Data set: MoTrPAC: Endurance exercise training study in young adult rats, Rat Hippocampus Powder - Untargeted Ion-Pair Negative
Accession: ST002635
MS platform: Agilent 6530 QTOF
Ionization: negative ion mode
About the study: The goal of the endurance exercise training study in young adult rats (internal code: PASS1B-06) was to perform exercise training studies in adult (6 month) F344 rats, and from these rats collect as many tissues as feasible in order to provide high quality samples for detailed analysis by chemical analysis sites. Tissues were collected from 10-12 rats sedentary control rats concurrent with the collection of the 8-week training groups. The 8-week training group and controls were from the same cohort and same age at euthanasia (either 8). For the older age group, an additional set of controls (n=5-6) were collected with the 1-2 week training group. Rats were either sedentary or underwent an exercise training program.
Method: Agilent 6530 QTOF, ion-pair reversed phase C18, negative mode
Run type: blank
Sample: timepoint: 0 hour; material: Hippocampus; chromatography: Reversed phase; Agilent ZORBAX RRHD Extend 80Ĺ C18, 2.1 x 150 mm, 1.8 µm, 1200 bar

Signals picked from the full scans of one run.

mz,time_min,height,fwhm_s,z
879.053,13.47,1.9e3,35,-
643.035,13.47,1.9e3,40,1
883.054,13.47,1.8e3,29,-
769.043,13.49,2.8e3,39,-
779.045,13.49,2.6e3,46,-
659.039,13.49,2.5e3,17,-
829.051,13.49,2.4e3,33,-
789.054,13.49,2.3e3,12,-
661.040,13.49,2.2e3,33,1
669.034,13.49,2.2e3,9,-
747.047,13.49,2.2e3,17,-
857.057,13.49,2.0e3,30,-
571.854,13.51,3.3e3,74,-
729.043,13.51,3.0e3,25,1
807.044,13.51,2.7e3,19,-
815.049,13.51,2.4e3,20,-
789.044,13.51,2.3e3,29,-
747.038,13.51,2.3e3,29,-
795.049,13.51,2.2e3,14,-
685.045,13.51,2.1e3,10,-
825.039,13.51,2.0e3,11,-
889.062,13.51,1.8e3,17,-
755.047,13.52,2.7e3,37,1
803.045,13.52,2.7e3,48,-
741.041,13.52,2.7e3,59,-
761.040,13.52,2.5e3,36,-
837.045,13.52,2.5e3,27,-
799.048,13.52,2.4e3,37,-
713.039,13.52,2.3e3,18,-
649.027,13.52,2.2e3,22,-
833.050,13.52,2.1e3,45,-
853.049,13.52,2.0e3,18,-
881.048,13.52,1.9e3,25,-
601.029,13.52,1.9e3,33,-
657.037,13.52,1.8e3,21,-
715.038,13.54,3.0e3,29,-
791.045,13.54,2.6e3,47,-
697.046,13.54,2.6e3,27,-
863.053,13.54,2.4e3,22,1
695.036,13.54,2.3e3,50,-
763.038,13.54,2.3e3,19,-
793.043,13.54,2.2e3,25,-
723.039,13.54,2.2e3,23,1
735.044,13.54,2.2e3,11,1
687.038,13.54,2.1e3,24,-
667.037,13.54,2.0e3,27,-
673.036,13.54,1.9e3,43,-
847.054,13.54,1.8e3,28,-
631.024,13.54,1.8e3,15,-
843.055,13.56,2.5e3,34,1
651.032,13.56,2.4e3,34,-
825.048,13.56,2.4e3,42,-
811.052,13.56,2.4e3,33,1
785.048,13.56,2.3e3,49,-
753.045,13.56,2.3e3,47,-
873.051,13.56,2.1e3,19,-
805.047,13.57,2.6e3,31,-
745.037,13.57,2.6e3,43,1
787.049,13.57,2.6e3,28,-
869.059,13.57,2.5e3,46,-
823.048,13.57,2.4e3,44,-
827.041,13.57,2.2e3,39,-
647.030,13.57,2.2e3,19,-
773.043,13.59,2.5e3,39,-
713.032,13.59,2.4e3,24,-
851.051,13.59,2.4e3,24,-
757.041,13.59,2.4e3,46,-
831.055,13.59,2.4e3,38,-
767.045,13.59,2.3e3,53,-
817.056,13.59,2.1e3,20,1
835.051,13.59,2.1e3,49,1
707.035,13.59,1.9e3,23,-
841.050,13.61,2.6e3,30,-
763.029,13.61,2.3e3,25,-
783.050,13.61,2.2e3,50,-
701.031,13.61,2.1e3,28,-
699.032,13.61,2.1e3,14,-
669.027,13.61,2.1e3,8,-
871.064,13.61,1.9e3,15,-
751.040,13.62,2.7e3,28,-
707.039,13.62,2.4e3,23,1
711.039,13.62,2.3e3,19,-
861.058,13.62,2.2e3,32,-
737.035,13.62,2.2e3,12,-
665.027,13.62,2.0e3,8,-
849.059,13.62,1.9e3,17,-
726.046,13.62,1.8e3,28,-
677.036,13.62,1.8e3,7,-
859.050,13.62,1.8e3,36,-
865.050,13.62,1.8e3,34,-
727.038,13.64,2.6e3,36,-
719.031,13.64,2.1e3,11,-
717.036,13.64,2.0e3,36,-
764.041,13.64,2.0e3,12,-
766.048,13.64,1.9e3,30,-
815.050,13.66,2.5e3,13,1
801.042,13.66,2.4e3,40,-
839.051,13.66,2.0e3,44,-
885.057,13.66,1.9e3,34,-
778.047,13.66,1.8e3,34,-
